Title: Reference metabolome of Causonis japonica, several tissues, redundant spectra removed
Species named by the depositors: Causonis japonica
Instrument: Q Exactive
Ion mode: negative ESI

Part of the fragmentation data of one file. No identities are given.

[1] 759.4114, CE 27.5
59.0126;5 61.9871;7 69.9954;6 71.0126;6 78.9579;32 96.9688;5 152.9952;17 171.1020;7 209.1182;100 210.1213;5 227.1289;20 253.0928;11 277.2179;59 278.2211;6 279.2339;5 311.2255;8 445.2081;7 447.2173;11

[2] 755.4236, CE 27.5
59.0126;7 71.0127;4 83.0491;5 111.0806;6 163.1123;5 171.1022;4 197.1181;27 209.1181;100 210.1214;6 211.1338;5 227.1288;14 253.0931;14 291.1971;17 309.2076;44 310.2108;4

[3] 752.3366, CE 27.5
61.9871;100

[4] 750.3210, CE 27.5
61.9872;100 293.2129;5

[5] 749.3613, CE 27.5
59.0126;19 61.9872;44 71.0127;21 75.0076;17 85.0283;4 89.0234;14 101.0235;13 113.0236;6 125.0235;5 165.1280;17 209.1181;13 235.0824;7 247.2068;8 273.1870;5 291.1972;100 292.2007;8 397.1361;52 415.1468;26

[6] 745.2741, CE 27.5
59.0127;24 71.0127;21 89.0234;25 101.0235;12 113.0236;9 119.0342;11 122.0366;11 136.0160;14 149.0238;16 150.0317;83 151.0397;15 162.0318;10 165.0553;100 166.0267;11 181.0502;15 195.0661;96 387.1459;29 583.2198;24

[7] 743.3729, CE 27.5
59.0126;40 71.0127;29 85.0283;6 89.0234;33 101.0234;25 113.0235;12 119.0343;16 337.1510;100 338.1552;9

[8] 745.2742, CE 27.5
59.0126;23 71.0127;20 89.0233;23 101.0235;11 113.0235;9 119.0341;11 122.0365;10 136.0159;14 148.0524;10 149.0238;15 150.0316;84 151.0396;14 165.0552;92 166.0268;11 181.0501;13 195.0660;100 387.1456;28 583.2192;23

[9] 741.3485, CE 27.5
209.1181;100 210.1221;7 227.1290;25 253.0928;5 445.2092;11 741.3488;33

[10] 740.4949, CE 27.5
61.9872;100

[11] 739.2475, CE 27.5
59.0126;92 71.0491;8 72.9920;24 75.0077;26 99.0444;6 107.0857;25 109.0649;5 151.0758;26 175.1122;5 177.1285;7 221.1183;73 222.1216;6 239.1291;45 265.1088;27 281.1409;7 283.1193;52 325.1299;100 326.1339;10

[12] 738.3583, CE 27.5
61.9872;100

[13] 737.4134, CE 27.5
59.0127;7 61.9872;3 69.0334;4 71.0126;5 101.0235;3 125.0967;2 151.1116;3 161.0968;5 179.1072;7 197.1181;42 198.1213;2 253.0933;2 277.2177;50 278.2212;5 737.4131;100

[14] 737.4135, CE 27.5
59.0126;9 61.9871;4 69.0334;4 71.0126;6 101.0236;4 169.1232;6 179.1074;6 197.1181;91 198.1219;7 241.1084;4 253.0923;4 277.2178;31 737.4131;100

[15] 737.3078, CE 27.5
71.0127;9 78.9848;7 79.9562;15 80.9641;79 85.0284;3 87.0077;4 94.9798;18 122.9751;3 125.0236;4 134.9751;5 148.9909;6 152.9858;7 164.9858;15 206.9966;4 209.1181;8 225.0074;28 509.1704;5 737.3076;100

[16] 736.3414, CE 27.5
61.9872;100

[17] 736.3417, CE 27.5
61.9871;100

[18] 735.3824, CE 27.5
59.0126;11 61.9871;53 71.0127;15 83.0491;6 101.0234;8 163.1123;11 171.1021;37 197.1181;46 201.1131;13 207.1025;31 209.1181;100 210.1216;8 225.1133;24 227.1287;10 235.0821;7 239.1290;21 253.0933;19 273.1714;88

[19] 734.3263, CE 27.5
61.9872;100

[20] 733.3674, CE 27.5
59.0127;23 61.9872;79 71.0127;11 101.0234;8 109.0650;23 163.1122;11 169.1231;9 197.1181;100 198.1214;7 207.1026;61 209.1181;17 225.1129;29 253.0928;12 387.2203;9 461.2038;8 623.3092;41 641.3200;41 642.3223;10

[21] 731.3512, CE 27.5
59.0126;8 61.9872;6 71.0128;6 83.0491;6 97.0285;5 99.0077;6 109.0651;7 163.1122;11 181.1231;10 207.1025;37 209.1181;100 210.1216;7 225.1133;55 227.1289;16 243.1238;6 461.2040;14 653.3190;16 671.3299;17

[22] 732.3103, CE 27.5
61.9871;100

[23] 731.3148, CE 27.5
119.0494;100 120.0526;5 163.0395;80 164.0428;5 325.0935;12

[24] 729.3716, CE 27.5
59.0127;8 61.9872;4 71.0127;5 83.0492;4 195.1389;11 201.1131;6 205.1235;9 209.1181;86 210.1215;5 223.1339;100 224.1368;6 227.1290;15 235.0829;5 253.0928;10 459.2244;16

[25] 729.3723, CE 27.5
59.0126;6 83.0491;5 201.1131;6 205.1230;4 209.1182;100 210.1216;6 223.1340;46 227.1289;14 253.0933;9 445.2072;4

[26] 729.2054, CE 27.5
57.0334;4 59.0126;4 85.0285;6 103.0027;12 175.1125;8 281.1037;39 284.0333;37 285.0409;81 286.0446;6 447.0941;100 448.0971;12

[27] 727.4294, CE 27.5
59.0126;14 171.1021;100 172.1057;5 253.0931;5 277.2177;47 278.2208;5

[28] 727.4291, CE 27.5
59.0126;18 171.1021;84 172.1058;4 253.0931;7 277.2177;100 278.2209;8

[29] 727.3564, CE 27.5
59.0126;29 71.0127;14 109.0650;26 116.9276;23 163.1126;12 195.1390;16 205.1234;13 207.1024;69 223.1339;100 225.1133;34 253.0928;10 395.2242;11 413.2336;19 431.2456;9 459.2229;13 649.3231;46 667.3338;44 668.3371;10

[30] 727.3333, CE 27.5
59.0126;9 71.0126;6 75.0077;6 99.0078;16 133.0290;5 147.0448;6 148.0524;23 191.0348;6 201.1129;28 209.1181;100 210.1212;7 227.1288;23 235.0829;6 253.0930;11 445.2082;16 607.2402;16 629.3176;5 727.3334;32

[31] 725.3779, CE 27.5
59.0126;20 195.1388;9 197.1181;35 205.1232;8 223.1340;100 224.1374;6 253.0932;7 309.2079;10 459.2248;17

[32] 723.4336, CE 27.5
83.0491;4 209.1181;100 210.1215;6 227.1288;11 253.0930;7 277.2176;47 278.2211;5

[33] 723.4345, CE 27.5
59.0127;4 209.1182;83 210.1216;5 227.1290;10 235.0825;6 253.0933;10 277.2178;100 278.2213;10

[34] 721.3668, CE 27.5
59.0126;11 61.9872;8 71.0127;68 83.0490;7 101.0233;5 109.0650;13 163.1123;9 171.1023;22 181.1227;7 201.1133;7 207.1025;32 209.1181;100 210.1214;9 225.1133;33 227.1287;12 253.0930;10 461.2021;8 689.3412;6

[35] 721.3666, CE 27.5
59.0126;12 61.9871;8 71.0127;75 83.0491;7 101.0235;6 109.0649;11 163.1123;13 171.1020;20 181.1230;6 201.1128;10 207.1025;35 209.1181;100 210.1214;8 225.1133;30 227.1291;11 253.0930;10 461.2049;6 721.3684;7

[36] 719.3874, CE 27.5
71.0126;4 83.0492;5 209.1181;100 210.1215;6 227.1288;11 253.0932;12 273.1712;84 274.1746;6

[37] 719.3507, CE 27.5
59.0126;16 61.9871;19 71.0127;54 75.0076;18 101.0235;10 109.0650;20 163.1124;14 171.1020;32 205.0865;15 207.1024;43 209.1181;100 223.0972;32 225.1131;24 227.1287;15 253.0940;13 273.1710;13 669.3123;10 687.3229;11

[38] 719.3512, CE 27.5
59.0126;11 61.9872;4 71.0127;8 83.0492;9 89.0234;5 96.9591;5 101.0235;6 163.1125;6 169.1229;54 197.1180;60 198.1219;4 209.1181;100 210.1213;7 227.1287;9 253.0929;8 687.3243;52 688.3267;9 719.3506;94

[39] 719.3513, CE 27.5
59.0127;14 71.0127;10 83.0491;9 89.0233;6 101.0234;8 113.0236;5 163.1123;7 169.1229;36 197.1181;67 209.1181;100 210.1215;7 227.1287;8 253.0927;6 513.2712;5 687.3248;64 688.3291;15 719.3506;74

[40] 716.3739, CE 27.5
61.9872;100

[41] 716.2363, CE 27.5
61.9872;100

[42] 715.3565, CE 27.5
134.0368;4 193.0501;5 209.1181;100 210.1215;7 227.1288;6 235.0825;4 253.0934;4

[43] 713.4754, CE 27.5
83.0492;1 152.0109;1 677.4987;3 678.5034;1 713.4749;100

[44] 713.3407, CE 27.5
59.0126;31 71.0127;15 89.0234;10 101.0234;11 109.0649;32 163.1122;18 181.1232;12 191.1072;16 207.1024;73 209.1182;100 225.1132;37 253.0930;12 381.2068;10 399.2181;23 417.2301;10 445.2083;12 635.3082;57 653.3188;51

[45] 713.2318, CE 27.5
59.0127;6 71.0127;8 72.9921;6 75.0076;11 85.0284;4 96.9590;7 108.0208;55 109.0289;13 152.0109;100 153.0187;6 163.0394;5 429.1047;6 447.1150;31 669.2407;8 713.2318;97

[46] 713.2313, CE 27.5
59.0126;6 71.0127;6 72.9920;6 75.0076;14 85.0283;5 108.0208;52 109.0288;13 113.0235;4 152.0109;100 153.0177;7 163.0396;6 429.1053;5 447.1157;26 669.2394;9 713.2307;97

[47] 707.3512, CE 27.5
59.0126;21 71.0127;51 83.0491;7 89.0234;12 101.0234;10 163.1123;8 171.1022;48 185.1178;25 201.1129;24 207.1023;15 209.1181;100 210.1216;7 225.1132;18 227.1289;13 253.0931;12 309.2074;19 675.3239;29 707.3491;14

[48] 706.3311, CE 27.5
61.9871;100

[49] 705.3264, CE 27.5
59.0126;5 61.9872;100 71.0128;6 78.9580;6 197.1182;8 209.1182;14 223.1341;10 277.2180;11

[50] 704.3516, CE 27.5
59.0126;45 71.0127;19 85.0284;6 87.0077;7 89.0233;13 96.9591;5 101.0234;13 113.0236;8 119.0342;5 183.1388;9 450.2354;6 600.3394;10 618.3500;13 660.3611;100 661.3661;17

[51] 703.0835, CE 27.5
59.0126;4 71.0127;20 79.9561;6 80.9641;18 85.0284;6 96.9591;14 113.0235;9 115.0028;16 138.9700;4 175.0243;24 192.9808;5 254.9819;100

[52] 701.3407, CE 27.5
59.0127;16 71.0127;7 101.0236;7 109.0650;20 163.1123;9 169.1230;8 197.1181;100 198.1212;5 207.1024;50 209.1181;16 225.1131;24 253.0935;10 387.2188;10 461.2038;6 623.3085;34 624.3091;6 641.3189;33 642.3198;6

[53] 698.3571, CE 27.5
71.0239;10 116.0498;7 118.0654;5 129.1025;19 146.0606;8 163.0392;5 180.0662;15 189.0667;20 191.0822;5 221.0968;6 242.1871;6 266.1191;5 291.1144;8 327.1354;8 411.1726;6 455.1620;40 456.1610;6 698.3572;100

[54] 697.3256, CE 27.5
71.0239;10 116.0497;8 128.0709;26 146.0608;8 163.0388;8 180.0661;21 187.0512;8 189.0666;21 221.0968;10 224.1289;11 291.1145;10 327.1358;15 411.1714;8 455.1621;54 472.1896;9 524.2576;9 679.3178;10 697.3246;100

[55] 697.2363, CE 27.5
59.0126;11 71.0127;7 85.0284;4 108.0207;47 109.0290;13 152.0108;100 153.0184;5 163.0396;5 429.1039;7 447.1153;30 535.3132;16 697.2371;77

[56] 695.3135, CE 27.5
59.0126;100 78.9579;10 695.3121;35

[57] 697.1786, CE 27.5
59.0126;100

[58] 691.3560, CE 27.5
59.0126;7 71.0127;8 101.0232;5 151.1121;12 169.1229;85 170.1262;4 209.1181;45 213.1131;10 449.2028;6 659.3295;100 660.3329;19 691.3527;12

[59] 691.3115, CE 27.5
59.0125;12 61.9872;19 71.0127;7 78.9579;40 96.9684;6 119.0497;17 145.0287;14 152.9953;21 163.0392;12 209.1181;100 210.1203;8 227.1284;12 253.0918;6 653.2391;14 654.2444;7 655.2458;7 673.3306;11 691.3167;21

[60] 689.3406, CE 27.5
59.0126;6 71.0127;47 78.9579;13 83.0491;5 109.0650;7 152.9953;5 163.1123;8 171.1022;26 201.1130;13 207.1025;18 209.1181;100 210.1216;6 225.1132;23 227.1289;10 253.0928;8 461.2027;4 689.3425;9

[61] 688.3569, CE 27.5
59.0126;39 71.0127;24 85.0284;9 89.0234;9 101.0234;13 113.0237;9 158.1179;5 165.1281;5 171.1022;13 183.1387;8 209.1182;34 210.1217;11 223.0978;5 227.1288;7 584.3446;13 602.3562;18 644.3665;100 645.3693;14

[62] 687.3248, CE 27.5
59.0126;7 69.0334;5 71.0126;5 83.0491;6 101.0234;4 161.0966;4 163.1123;4 171.1021;3 179.1073;8 197.1180;44 207.1029;4 209.1181;68 210.1213;5 225.1132;3 227.1288;5 253.0931;3 687.3241;100

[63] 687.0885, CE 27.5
59.0126;4 71.0126;21 79.9561;5 80.9640;17 85.0284;6 96.9591;14 113.0235;10 115.0028;17 138.9699;5 175.0243;26 192.9808;6 254.9818;100

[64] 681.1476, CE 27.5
59.0126;5 71.0127;6 108.0208;9 109.0286;18 121.0287;8 135.0444;36 147.0444;7 163.0395;22 173.0238;4 191.0346;100 192.0419;19 223.1338;8 285.0411;15 289.1087;14 307.1192;19 397.1358;6

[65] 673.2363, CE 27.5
59.0125;4 71.0127;5 73.0284;10 108.0207;53 109.0290;10 152.0109;100 153.0186;7 163.0396;4 429.1045;9 447.1153;13 673.2362;97

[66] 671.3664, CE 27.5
59.0126;5 125.0237;6 136.0523;24 149.0604;5 150.0680;14 151.0030;9 164.0838;4 165.0916;22 179.1073;9 209.1182;5 343.2130;6 451.1411;4 463.3075;11 495.1672;40 496.1704;7 509.3140;17 509.3454;15 671.3663;100

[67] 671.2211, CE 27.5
71.0127;5 73.0284;12 108.0208;48 109.0289;11 152.0109;95 153.0182;5 163.0394;5 429.1044;6 447.1153;26 671.2209;100

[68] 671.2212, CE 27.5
59.0126;11 85.0285;4 108.0208;51 109.0290;10 152.0109;96 153.0186;6 163.0396;4 269.0457;5 429.1049;9 447.1180;7 671.2209;100

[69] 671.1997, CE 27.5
59.0126;5 107.0129;6 125.0237;12 150.0680;11 151.0031;23 179.1073;9 209.1181;7 225.1132;5 284.0329;7 309.0413;7 369.1350;6 433.1282;7 451.1406;12 477.1561;5 495.1672;100 496.1705;14 509.3544;20 671.1998;21

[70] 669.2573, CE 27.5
117.0337;22 119.0494;33 121.0286;4 145.0289;78 163.0395;27 177.0552;7 507.2032;100 508.2068;17

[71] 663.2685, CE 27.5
59.0127;12 96.9591;8 122.0604;14 136.0763;8 150.0554;11 201.1019;7 229.0983;21 230.1206;8 273.1251;21 301.1198;12 317.1149;15 319.1306;45 335.1256;100 336.1288;8 545.2415;7 587.2519;22 631.2417;27 663.2675;27

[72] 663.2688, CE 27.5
59.0126;5 122.0604;8 136.0398;5 136.0762;9 150.0556;9 229.0984;13 230.1209;8 245.0934;5 257.0937;6 273.1253;20 317.1149;16 335.1257;100 336.1292;7

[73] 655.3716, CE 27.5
59.0127;7 71.0128;5 78.9580;11 96.9591;49 136.0523;36 149.0603;7 152.9952;7 164.0839;5 165.0916;24 171.1021;5 209.1182;30 254.9813;5 327.2181;24 447.3123;12 493.3166;30 494.3205;5 623.2852;6 655.3723;100

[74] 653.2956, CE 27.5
59.0126;22 71.0126;13 101.0234;9 109.0651;17 113.0237;9 125.0963;12 163.1124;12 171.1022;41 185.1185;8 207.1025;38 209.1182;100 217.1236;7 225.1128;22 227.1288;8 253.0932;9 399.2180;12 417.2294;15 635.3086;38
